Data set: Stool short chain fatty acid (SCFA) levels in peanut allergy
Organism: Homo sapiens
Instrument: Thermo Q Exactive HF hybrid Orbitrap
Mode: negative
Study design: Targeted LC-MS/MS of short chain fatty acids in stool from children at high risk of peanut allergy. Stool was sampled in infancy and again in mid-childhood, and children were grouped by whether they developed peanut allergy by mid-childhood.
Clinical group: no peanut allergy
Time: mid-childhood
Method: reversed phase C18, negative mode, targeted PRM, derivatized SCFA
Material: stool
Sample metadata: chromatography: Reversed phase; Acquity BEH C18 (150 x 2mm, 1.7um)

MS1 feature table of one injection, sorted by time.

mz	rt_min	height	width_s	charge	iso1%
150.066	8.30	5.1e4	4	-	-
184.028	8.30	4.4e4	5	-	-
261.009	8.31	5.1e4	4	-	-
182.101	8.31	4.2e4	4	-	-
300.902	8.31	2.7e4	98	-	-
484.180	8.31	2.5e4	4	-	-
395.020	8.31	2.4e4	5	-	-
263.005	8.31	2.0e4	2	-	-
182.896	8.31	1.4e4	51	-	-
186.933	8.31	1.2e4	52	-	-
323.006	8.31	4.8e4	5	-	-
308.998	8.31	4.1e4	54	-	-
329.028	8.31	3.8e4	5	-	-
265.911	8.31	2.1e4	59	-	-
209.927	8.31	1.6e4	5	-	-
165.018	8.31	1.4e4	3	-	-
290.076	8.32	2.3e4	6	-	-
194.988	8.32	2.1e4	2	-	-
184.918	8.32	1.6e4	3	-	-
340.090	8.32	1.6e4	3	-	-
206.093	8.32	4.8e4	4	-	-
366.035	8.32	3.4e4	4	-	-
294.103	8.32	3.3e4	6	-	-
182.046	8.32	2.3e4	5	-	-
241.102	8.32	1.9e4	3	-	-
208.109	8.32	1.6e4	3	-	-
209.935	8.32	1.5e4	37	-	-
227.107	8.33	5.4e4	2	-	-
154.898	8.33	2.1e4	56	-	-
184.072	8.34	6.3e4	1	-	-
181.072	8.34	6.3e4	2	-	-
169.051	8.34	6.3e4	3	-	-
185.046	8.34	6.3e4	4	-	-
231.088	8.34	6.2e4	2	-	-
180.077	8.34	6.0e4	4	-	-
273.111	8.34	5.8e4	2	-	-
165.041	8.34	5.8e4	2	-	-
162.078	8.34	5.7e4	3	-	-
196.062	8.34	5.7e4	3	-	-
234.099	8.34	5.5e4	2	-	-
230.068	8.34	5.3e4	4	-	-
247.095	8.34	5.2e4	2	-	-
211.073	8.34	4.9e4	3	-	-
270.111	8.34	4.9e4	2	-	-
199.073	8.34	4.8e4	2	-	-
214.083	8.34	4.8e4	8	-	-
164.082	8.34	4.7e4	6	-	-
215.094	8.34	4.6e4	2	-	-
168.077	8.34	4.5e4	3	-	-
176.082	8.34	4.2e4	2	-	-
153.030	8.34	4.0e4	5	-	-
312.122	8.34	3.9e4	3	-	-
269.116	8.34	3.8e4	2	-	-
268.095	8.34	3.8e4	2	-	-
170.046	8.34	3.7e4	5	-	-
239.105	8.34	3.7e4	6	-	-
174.041	8.34	3.6e4	2	-	-
158.071	8.34	3.5e4	2	-	-
274.095	8.34	3.5e4	2	-	-
253.094	8.34	3.4e4	2	-	-
294.111	8.34	3.3e4	3	-	-
192.088	8.34	3.3e4	2	-	-
224.095	8.34	3.2e4	3	-	-
239.078	8.34	3.2e4	2	-	-
161.011	8.34	3.1e4	4	-	-
169.061	8.34	3.0e4	4	-	-
194.068	8.34	3.0e4	2	-	-
197.083	8.34	2.5e4	3	-	-
223.085	8.34	3.9e4	3	-	-
224.094	8.34	3.6e4	5	-	-
226.172	8.34	1.4e4	3	-	-
248.887	8.34	1.4e4	5	-	-
220.147	8.34	1.3e4	11	-	-
320.977	8.34	1.2e4	2	-	-
285.084	8.35	4.3e4	5	-	-
318.979	8.35	2.0e4	3	-	-
252.916	8.35	1.6e4	9	-	-
191.929	8.35	1.2e4	17	-	-
458.143	8.35	3.3e4	4	-	-
155.991	8.35	1.2e4	1	-	-
199.899	8.36	2.9e4	19	-	-
243.947	8.36	1.4e4	60	-	-
248.900	8.36	1.5e4	56	-	-
168.989	8.36	1.4e4	60	-	-
362.941	8.36	1.3e4	32	-	-
330.110	8.37	4.1e4	5	-	-
171.831	8.37	1.8e4	2	-	-
294.982	8.37	1.5e4	26	-	-
203.844	8.37	1.4e4	39	-	-
253.084	8.37	2.7e4	2	-	-
267.100	8.37	2.6e4	2	-	-
167.045	8.37	2.4e4	3	-	-
208.083	8.37	2.4e4	4	-	-
202.062	8.37	2.0e4	3	-	-
247.083	8.37	1.8e4	2	-	-
322.160	8.37	1.8e4	6	-	-
261.111	8.37	1.8e4	4	-	-
222.148	8.37	1.6e4	4	-	-
203.068	8.37	1.6e4	3	-	-
233.104	8.37	1.6e4	2	-	-
